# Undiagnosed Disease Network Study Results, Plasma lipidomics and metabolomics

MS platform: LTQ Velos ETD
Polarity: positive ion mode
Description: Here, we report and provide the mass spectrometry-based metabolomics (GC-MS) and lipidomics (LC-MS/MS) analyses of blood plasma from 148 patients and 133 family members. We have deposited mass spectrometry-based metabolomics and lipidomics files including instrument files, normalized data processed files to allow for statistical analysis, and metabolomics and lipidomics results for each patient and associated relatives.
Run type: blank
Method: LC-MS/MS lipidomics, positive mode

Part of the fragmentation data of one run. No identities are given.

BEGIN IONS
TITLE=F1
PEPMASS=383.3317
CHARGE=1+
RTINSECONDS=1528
81.0391 6
109.1266 6
123.1315 9
137.1150 7
157.1129 11
163.1637 12
197.1714 5
211.1327 7
223.1701 6
225.1785 6
239.2173 14
247.2015 12
253.2295 12
267.1143 8
271.3401 6
281.1957 6
285.2515 5
295.1207 13
309.2309 7
323.1838 24
325.2902 8
327.0991 37
337.3021 7
341.1899 5
347.1760 8
355.3358 6
365.2987 100
366.2847 6
END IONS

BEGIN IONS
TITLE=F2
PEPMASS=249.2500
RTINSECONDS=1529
118.1159 28
132.1510 100
231.1261 13
END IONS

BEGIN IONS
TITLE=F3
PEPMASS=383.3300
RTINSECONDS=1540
123.1177 7
137.1317 7
163.1468 9
171.1979 4
179.1695 6
183.2348 7
193.1697 5
211.1954 6
225.2000 6
239.2415 9
247.3029 10
251.1713 5
253.2031 17
257.2164 4
267.2006 5
283.1917 5
295.1177 15
309.1602 7
323.1373 24
325.3206 5
327.1156 30
337.3263 6
341.2945 6
347.2505 7
355.3398 5
365.2571 100
366.3461 7
END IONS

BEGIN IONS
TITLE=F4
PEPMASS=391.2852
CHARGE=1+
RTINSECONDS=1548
71.0769 18
113.0459 31
114.1537 17
148.9980 100
149.9889 56
167.0017 23
168.0235 8
195.1604 6
261.1386 7
262.1755 14
279.1634 52
280.1435 85
329.0197 5
332.1173 11
333.2922 4
357.1754 7
373.3380 8
374.2748 28
375.1644 21
391.2879 78
END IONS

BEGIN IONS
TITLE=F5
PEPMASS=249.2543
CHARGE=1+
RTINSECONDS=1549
118.1061 30
132.1329 100
231.1131 12
END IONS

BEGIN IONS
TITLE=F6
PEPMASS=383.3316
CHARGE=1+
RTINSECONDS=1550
123.1414 6
137.0994 5
157.1072 13
163.1735 11
191.1714 5
209.0345 5
213.2013 6
223.1524 5
225.1549 5
239.2132 7
247.3109 11
251.1923 6
253.1840 18
267.1537 7
269.2480 5
271.3347 6
281.2052 7
295.2466 9
309.1833 6
311.3021 7
323.2947 26
325.1959 8
327.1078 33
337.2498 9
339.2635 7
347.3042 5
365.2995 100
366.1869 9
END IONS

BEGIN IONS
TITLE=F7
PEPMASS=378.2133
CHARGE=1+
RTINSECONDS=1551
99.0721 26
101.0944 10
113.1317 12
115.0705 6
123.1347 14
141.1133 11
157.1279 16
193.2018 6
195.2213 10
196.1641 6
247.2842 10
248.2947 10
290.2176 10
293.1649 13
296.0804 7
301.3257 7
304.3076 10
318.0360 35
319.2134 25
320.2745 20
332.2220 14
334.3278 12
336.2244 8
342.1192 15
343.2161 15
359.3027 9
360.3541 100
361.3289 79
END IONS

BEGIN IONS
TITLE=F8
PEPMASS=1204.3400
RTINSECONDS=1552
250.9923 5
265.0919 5
266.9900 8
268.9721 6
281.0123 47
282.0340 17
283.1017 11
285.0232 6
299.1428 11
325.0605 12
341.0179 26
342.0074 11
342.9663 11
355.0863 74
356.0867 33
357.0810 18
358.9268 8
369.1022 9
415.2100 8
429.0912 100
430.0992 60
431.1375 44
503.0398 44
504.0875 24
505.0912 30
1171.1793 5
1186.4255 15
1187.4041 34
END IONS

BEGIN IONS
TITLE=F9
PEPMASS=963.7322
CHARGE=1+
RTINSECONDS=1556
291.2432 23
347.2904 15
655.5677 100
945.8569 25
END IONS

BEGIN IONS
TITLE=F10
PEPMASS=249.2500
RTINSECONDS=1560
118.0812 30
132.1324 100
231.1453 12
END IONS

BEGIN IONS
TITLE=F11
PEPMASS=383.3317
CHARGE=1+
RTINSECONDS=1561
107.0566 1
123.0434 1
135.1495 1
157.1097 2
163.1362 1
175.1194 1
179.2198 1
183.1339 1
193.1454 1
197.1781 1
225.1995 1
239.2035 1
247.3080 1
251.1586 1
253.1499 2
267.1913 1
281.1732 1
295.2224 2
309.2053 1
323.1771 3
325.2118 1
327.1046 5
337.3897 1
347.2455 1
355.3742 1
365.2581 15
366.3033 1
383.3271 100
END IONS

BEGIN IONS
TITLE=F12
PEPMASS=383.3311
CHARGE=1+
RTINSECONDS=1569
109.1364 6
123.1109 8
135.1526 5
137.1617 7
157.1350 13
163.1787 10
191.1890 5
211.1185 5
225.2184 7
239.2791 11
251.1386 5
253.1277 20
265.2428 5
267.2687 6
271.2931 9
281.2704 7
295.1998 15
309.2552 7
311.3508 6
323.2286 26
325.2212 7
327.1406 31
337.3715 8
341.3098 6
347.2712 8
355.4396 6
365.3468 100
366.2666 8
END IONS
